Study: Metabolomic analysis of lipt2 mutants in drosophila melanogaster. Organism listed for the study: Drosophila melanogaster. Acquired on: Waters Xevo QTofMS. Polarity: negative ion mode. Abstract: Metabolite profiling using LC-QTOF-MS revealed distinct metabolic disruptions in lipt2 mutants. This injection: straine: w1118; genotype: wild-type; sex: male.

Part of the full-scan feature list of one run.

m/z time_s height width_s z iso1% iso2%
253.047 668 7.8e0 4 - - -
154.081 668 7.4e0 10 - - -
105.018 668 5.1e0 6 - - -
205.850 668 2.0e0 8 - - -
134.945 669 1.5e1 19 - - -
117.024 670 7.4e0 9 - - -
133.011 670 6.1e0 6 - - -
89.024 670 2.9e1 13 - - -
144.063 670 2.8e1 5 - - -
74.943 670 9.1e0 6 - - -
183.066 670 4.1e0 6 - - -
98.940 671 6.1e0 7 - - -
108.902 672 2.6e1 68 - - -
121.032 672 1.3e1 8 - - -
169.048 672 1.2e1 4 - - -
157.994 673 2.9e1 32 - - -
87.006 673 1.1e1 5 - - -
101.931 673 1.0e1 4 - - -
162.928 673 6.1e0 6 - - -
128.956 674 3.3e1 8 - - -
142.018 674 2.2e1 16 - - -
202.983 674 9.1e0 8 - - -
282.201 675 2.0e0 6 - - -
426.019 675 5.1e0 7 - - -
118.982 676 2.2e1 6 - - -
144.975 676 1.6e1 15 - - -
102.957 676 1.2e1 13 - - -
171.064 677 1.9e1 7 - - -
101.058 677 3.5e0 6 - - -
120.928 678 8.1e0 8 - - -
118.927 679 2.0e1 6 - - -
87.010 679 1.2e1 11 - - -
129.054 682 3.4e1 5 - - -
217.048 683 3.4e1 13 - - -
134.891 683 1.7e1 10 - - -
238.991 683 1.5e1 8 - - -
217.000 684 2.0e1 8 - - -
60.021 684 6.1e0 5 - - -
234.979 684 6.1e0 6 - - -
103.041 684 5.3e0 10 - - -
83.022 684 3.0e0 6 - - -
181.071 685 3.8e1 15 - - -
162.982 685 1.4e1 6 - - -
103.036 685 8.7e0 4 - - -
436.911 685 2.0e0 5 - - -
142.023 686 1.7e1 3 - - -
160.935 686 1.4e1 6 - - -
244.154 686 1.2e1 6 - - -
121.031 686 7.1e0 8 - - -
224.975 686 5.1e0 6 - - -
169.051 686 1.3e1 4 - - -
184.063 686 1.2e1 7 - - -
99.048 686 1.2e1 5 - - -
154.087 686 1.0e1 8 - - -
306.986 686 4.1e0 7 - - -
71.013 687 2.0e0 4 - - -
217.045 688 3.2e1 4 - - -
255.825 688 1.0e1 6 - - -
257.817 688 1.0e1 6 - - -
129.089 688 7.1e0 6 - - -
115.043 688 4.1e0 13 - - -
116.930 689 1.2e1 9 - - -
105.023 689 6.1e0 9 - - -
352.949 689 7.1e0 5 - - -
135.893 689 5.1e0 8 - - -
543.937 690 3.1e1 6 - - -
618.917 690 1.5e1 7 - - -
117.016 690 6.1e0 9 - - -
199.806 691 3.5e1 11 - - -
558.894 691 1.1e1 8 - - -
112.043 691 4.1e0 6 - - -
308.942 691 3.0e0 5 - - -
198.805 691 3.0e0 3 - - -
134.894 691 3.0e1 14 - - -
120.930 691 1.0e1 13 - - -
272.110 691 6.1e0 6 - - -
565.942 691 4.1e0 6 - - -
158.986 692 3.7e1 7 - - -
120.924 692 5.1e0 7 - - -
160.036 692 1.2e0 6 - - -
161.082 693 4.1e0 4 - - -
89.023 693 2.5e1 14 - - -
200.097 693 2.0e1 31 - - -
171.072 694 2.6e1 3 - - -
165.018 694 1.6e1 4 - - -
218.058 694 5.0e0 3 - - -
104.035 694 3.0e0 5 - - -
83.051 694 3.0e0 6 - - -
137.905 694 2.0e0 8 - - -
153.875 695 5.1e0 4 - - -
200.092 696 1.6e1 6 - - -
350.137 696 1.2e1 6 - - -
60.019 696 1.1e1 14 - - -
158.859 696 2.0e0 7 - - -
116.925 696 1.3e1 4 - - -
92.931 696 1.2e1 13 - - -
217.048 697 2.9e1 6 - - -
114.057 697 5.1e0 5 - - -
101.058 697 5.1e0 5 - - -
134.890 698 1.5e1 9 - - -
